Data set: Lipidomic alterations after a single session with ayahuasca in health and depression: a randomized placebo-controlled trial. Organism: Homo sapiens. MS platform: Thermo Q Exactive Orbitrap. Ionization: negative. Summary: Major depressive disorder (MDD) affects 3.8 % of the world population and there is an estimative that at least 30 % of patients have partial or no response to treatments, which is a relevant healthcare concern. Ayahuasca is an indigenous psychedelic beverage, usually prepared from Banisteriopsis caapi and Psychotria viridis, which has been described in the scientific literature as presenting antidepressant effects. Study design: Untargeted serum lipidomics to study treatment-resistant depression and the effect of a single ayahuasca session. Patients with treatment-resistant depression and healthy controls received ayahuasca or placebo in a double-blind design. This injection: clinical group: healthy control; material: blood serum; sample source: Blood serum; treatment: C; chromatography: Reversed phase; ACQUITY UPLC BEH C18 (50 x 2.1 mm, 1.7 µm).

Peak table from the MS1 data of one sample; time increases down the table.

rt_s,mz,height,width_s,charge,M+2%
571,459.261,1.2e5,10,-,-
571,433.317,1.2e5,6,-,-
571,519.350,1.2e5,4,-,-
571,844.607,1.1e5,12,-,-
571,479.306,9.5e4,6,-,-
572,378.059,2.0e5,21,-,-
572,182.988,1.1e5,6,-,-
572,283.156,1.1e5,7,-,-
572,141.024,9.6e4,4,-,-
572,311.150,9.5e4,9,-,-
572,419.229,1.3e5,11,-,-
573,407.187,1.3e5,6,-,-
574,558.302,1.5e5,29,-,-
574,665.583,1.4e5,11,-,-
575,259.155,1.8e5,60,-,-
575,356.965,1.7e5,28,-,-
575,127.040,1.5e5,5,-,-
575,255.124,1.4e5,8,-,-
575,403.197,1.4e5,24,-,-
575,767.285,1.3e5,4,-,-
575,574.965,1.2e5,6,-,-
575,253.144,9.3e4,6,-,-
575,248.080,2.1e5,17,-,-
575,203.983,1.8e5,57,-,-
575,227.129,1.3e5,37,-,-
575,619.325,1.2e5,5,-,-
575,186.114,1.2e5,10,-,-
575,711.304,1.1e5,9,-,-
575,134.865,9.7e4,7,-,-
575,407.265,9.6e4,11,-,-
576,298.247,1.3e5,17,-,-
576,743.294,1.2e5,4,-,-
576,787.595,1.1e5,6,-,-
576,309.032,1.1e5,5,-,-
576,431.030,1.0e5,6,-,-
576,159.103,1.0e5,9,-,-
577,197.963,1.5e5,20,-,-
577,259.119,1.5e5,14,-,-
577,535.386,1.4e5,22,-,-
577,229.144,1.4e5,32,-,-
577,245.997,1.3e5,23,-,-
577,336.952,1.3e5,6,-,-
577,155.108,1.3e5,14,-,-
577,346.878,1.2e5,16,-,-
577,194.928,1.2e5,23,-,-
577,171.020,1.2e5,7,-,-
577,475.254,1.1e5,7,-,-
577,359.084,1.0e5,6,-,-
577,457.999,1.8e5,25,-,-
577,377.004,1.8e5,20,-,-
577,741.334,1.7e5,6,-,-
577,465.038,1.4e5,11,-,-
577,870.623,1.4e5,6,-,-
577,315.181,1.2e5,9,-,-
578,141.011,2.6e5,15,-,-
578,471.293,2.3e5,6,-,-
578,532.981,1.4e5,10,-,-
578,524.983,1.3e5,6,-,-
578,517.279,1.3e5,12,-,-
578,227.092,1.2e5,19,-,-
579,413.220,9.6e4,9,-,-
579,621.001,8.8e4,4,-,-
580,229.108,1.7e5,27,-,-
580,217.017,1.6e5,12,-,-
580,257.240,1.2e5,12,-,-
580,194.989,1.2e5,11,-,-
580,231.087,1.1e5,8,-,-
580,147.963,8.3e4,6,-,-
580,364.889,1.6e5,33,-,-
580,465.431,1.4e5,24,-,-
580,361.012,1.2e5,10,-,-
580,465.572,1.2e5,10,-,-
581,278.001,1.4e5,12,-,-
581,588.306,1.2e5,7,-,-
581,299.186,1.0e5,11,-,-
582,157.050,1.4e5,32,-,-
582,509.316,9.0e4,4,-,-
583,597.349,1.8e5,7,-,-
583,216.918,1.8e5,17,-,-
583,666.317,1.1e5,15,-,-
583,173.082,1.1e5,11,-,-
583,301.130,1.0e5,9,-,-
583,113.061,1.5e5,27,-,-
583,333.155,1.1e5,4,-,-
583,271.192,1.0e5,9,-,-
584,287.911,1.1e5,12,-,-
584,669.256,8.2e4,7,-,-
585,268.901,1.5e5,22,-,-
585,579.535,1.4e5,6,-,-
585,134.865,1.2e5,4,-,-
585,387.330,1.1e5,11,-,-
585,239.129,1.6e5,35,-,-
585,315.181,1.2e5,9,-,-
585,131.071,1.1e5,8,-,-
585,345.192,1.1e5,8,-,-
586,431.228,1.7e5,21,-,-
586,116.928,1.5e5,11,-,-
586,467.286,1.5e5,4,-,-
586,486.309,1.5e5,8,-,-
586,344.999,1.0e5,7,-,-
